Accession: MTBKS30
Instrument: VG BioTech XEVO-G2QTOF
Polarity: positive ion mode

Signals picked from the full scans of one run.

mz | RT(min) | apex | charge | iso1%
107.049 | 3.10 | 3.7e1 | - | -
118.037 | 3.11 | 6.1e1 | - | -
117.037 | 3.16 | 6.6e1 | - | -
164.045 | 3.17 | 9.4e1 | - | -
163.038 | 3.40 | 9.7e2 | 1 | 17
117.029 | 3.41 | 9.8e1 | - | -
240.159 | 3.49 | 1.4e3 | - | -
140.106 | 3.49 | 7.1e2 | - | -
96.080 | 3.49 | 7.1e1 | - | -
613.213 | 3.86 | 6.0e1 | - | -
510.188 | 3.89 | 1.4e3 | - | -
492.173 | 3.89 | 2.2e2 | - | -
482.193 | 3.89 | 8.5e1 | - | -
649.215 | 3.90 | 6.1e3 | 1 | 49
648.212 | 3.90 | 4.4e3 | - | -
631.206 | 3.90 | 3.2e3 | - | -
630.201 | 3.90 | 2.3e3 | - | -
122.028 | 3.90 | 2.7e2 | - | -
652.210 | 3.90 | 1.3e2 | - | -
213.091 | 3.90 | 8.9e1 | - | -
509.183 | 3.91 | 1.2e3 | - | -
464.185 | 3.91 | 3.9e1 | - | -
541.161 | 3.93 | 9.1e1 | - | -
778.259 | 4.05 | 3.9e3 | 1 | 52
760.233 | 4.06 | 7.0e1 | - | -
542.154 | 4.06 | 3.7e1 | - | -
122.029 | 4.08 | 1.3e2 | - | -
666.199 | 4.20 | 7.8e1 | - | -
648.203 | 4.44 | 6.4e2 | - | -
509.178 | 4.44 | 3.1e2 | - | -
649.213 | 4.44 | 1.2e3 | - | -
122.026 | 4.44 | 2.2e2 | - | -
651.198 | 4.44 | 7.3e1 | - | -
631.199 | 4.51 | 1.1e3 | - | -
491.169 | 4.51 | 3.8e2 | - | -
630.207 | 4.64 | 4.6e2 | 1 | 29
511.196 | 4.65 | 3.7e2 | - | -
511.206 | 4.68 | 4.2e2 | - | -
493.190 | 4.68 | 3.9e2 | - | -
632.217 | 4.68 | 2.9e3 | 1 | 21
122.029 | 4.68 | 2.1e2 | - | -
492.170 | 4.68 | 1.6e2 | - | -
631.176 | 4.68 | 9.3e1 | - | -
630.189 | 4.69 | 1.0e2 | - | -
630.169 | 4.77 | 5.7e1 | - | -
473.151 | 4.77 | 4.1e1 | - | -
492.188 | 4.80 | 1.1e2 | - | -
491.173 | 4.83 | 1.2e2 | - | -
509.182 | 4.84 | 2.1e3 | - | -
510.204 | 4.84 | 1.3e2 | - | -
630.197 | 4.88 | 3.9e2 | - | -
648.215 | 4.89 | 3.0e3 | - | -
122.027 | 4.89 | 9.1e2 | - | -
527.193 | 4.89 | 4.1e2 | - | -
482.194 | 4.89 | 2.1e2 | - | -
527.192 | 5.02 | 4.1e2 | - | -
528.208 | 5.02 | 1.2e2 | - | -
509.179 | 5.03 | 4.9e2 | 1 | 25
510.169 | 5.07 | 7.7e1 | - | -
493.195 | 5.13 | 2.4e2 | - | -
607.152 | 5.21 | 4.8e2 | - | -
493.182 | 5.25 | 2.3e2 | - | -
493.201 | 5.25 | 1.3e2 | - | -
509.182 | 5.26 | 9.3e2 | - | -
211.075 | 5.26 | 2.5e1 | - | -
494.198 | 5.28 | 2.0e2 | - | -
465.201 | 5.28 | 1.6e2 | - | -
475.175 | 5.31 | 1.1e2 | - | -
626.173 | 5.40 | 1.1e2 | - | -
527.193 | 5.44 | 2.4e2 | - | -
625.159 | 5.45 | 3.3e2 | - | -
627.145 | 5.45 | 6.8e1 | - | -
481.188 | 5.48 | 1.0e2 | - | -
509.198 | 5.48 | 4.5e1 | - | -
510.196 | 5.58 | 8.6e1 | - | -
491.168 | 5.59 | 2.2e2 | - | -
509.177 | 5.60 | 5.8e2 | 1 | 23
361.091 | 5.60 | 6.0e1 | - | -
164.036 | 5.62 | 1.4e2 | - | -
511.199 | 5.63 | 4.2e1 | - | -
491.170 | 5.70 | 1.6e2 | - | -
528.202 | 5.70 | 1.5e2 | - | -
447.186 | 5.70 | 6.3e1 | - | -
464.187 | 5.70 | 6.1e1 | - | -
509.182 | 5.71 | 1.2e3 | - | -
510.178 | 5.71 | 2.2e2 | - | -
491.158 | 5.71 | 1.8e2 | - | -
528.188 | 5.73 | 6.5e1 | - | -
485.217 | 5.84 | 9.1e1 | - | -
483.201 | 5.87 | 1.3e3 | - | -
492.185 | 6.02 | 1.6e2 | - | -
491.168 | 6.03 | 5.5e2 | 1 | 33
463.177 | 6.03 | 6.2e1 | - | -
526.207 | 6.34 | 5.7e1 | - | -
509.180 | 6.35 | 2.0e2 | - | -
595.250 | 6.45 | 2.1e1 | - | -
147.079 | 6.61 | 6.2e1 | - | -
131.084 | 6.61 | 4.1e1 | - | -
159.079 | 6.62 | 5.7e1 | - | -
449.206 | 6.62 | 4.4e1 | - | -
494.195 | 6.63 | 1.8e2 | - | -
495.207 | 6.64 | 5.0e1 | - | -
512.193 | 7.76 | 1.6e2 | - | -
224.163 | 11.27 | 2.0e2 | - | -
608.290 | 11.41 | 2.4e2 | - | -
108.905 | 11.56 | 4.0e1 | - | -
106.902 | 11.64 | 4.1e1 | - | -
108.907 | 11.69 | 4.1e1 | - | -
149.931 | 11.78 | 1.8e2 | - | -
147.931 | 11.81 | 1.4e2 | - | -
106.909 | 11.83 | 1.0e2 | - | -
106.906 | 11.99 | 4.2e1 | - | -
147.926 | 12.01 | 9.6e1 | - | -
147.934 | 12.05 | 1.3e2 | - | -
108.908 | 12.05 | 7.7e1 | - | -
108.903 | 12.07 | 5.8e1 | - | -
108.907 | 12.20 | 2.4e1 | - | -
149.929 | 12.36 | 1.8e2 | - | -
147.929 | 12.40 | 2.4e2 | - | -
108.905 | 12.53 | 6.2e1 | - | -
149.928 | 12.68 | 1.3e2 | - | -
149.932 | 12.75 | 1.6e2 | - | -
147.930 | 12.75 | 1.4e2 | - | -
149.938 | 12.76 | 8.6e1 | - | -
99.970 | 12.80 | 6.8e1 | - | -
100.957 | 12.80 | 5.8e1 | - | -
97.971 | 13.16 | 7.9e1 | - | -
97.969 | 13.33 | 1.2e2 | - | -
141.958 | 13.39 | 1.2e2 | - | -
97.968 | 13.56 | 1.5e2 | - | -
141.958 | 13.62 | 1.7e2 | - | -
97.970 | 13.62 | 1.4e2 | - | -
141.963 | 13.65 | 6.1e1 | - | -
97.972 | 13.71 | 7.1e1 | - | -
97.966 | 13.75 | 1.3e2 | - | -
141.956 | 13.77 | 3.9e1 | - | -
99.972 | 13.79 | 2.5e1 | - | -
141.958 | 13.81 | 1.1e2 | - | -
97.967 | 13.94 | 2.1e2 | - | -
141.965 | 13.94 | 3.9e1 | - | -
141.957 | 13.94 | 1.1e2 | - | -
100.931 | 14.03 | 2.2e1 | - | -
97.970 | 14.04 | 1.0e2 | - | -
97.967 | 14.07 | 1.3e2 | - | -
97.970 | 14.12 | 1.2e2 | - | -
141.962 | 14.26 | 6.1e1 | - | -
97.969 | 14.34 | 1.4e2 | - | -
141.954 | 14.36 | 5.2e1 | - | -
97.967 | 14.41 | 8.1e1 | - | -
97.970 | 14.43 | 1.0e2 | - | -
141.959 | 14.48 | 1.4e2 | - | -
141.954 | 14.53 | 6.2e1 | - | -
97.970 | 14.54 | 1.1e2 | - | -
97.966 | 14.58 | 1.5e2 | - | -
97.970 | 14.71 | 8.5e1 | - | -
97.970 | 14.80 | 7.7e1 | - | -
141.955 | 14.80 | 7.7e1 | - | -
97.966 | 14.95 | 1.3e2 | - | -
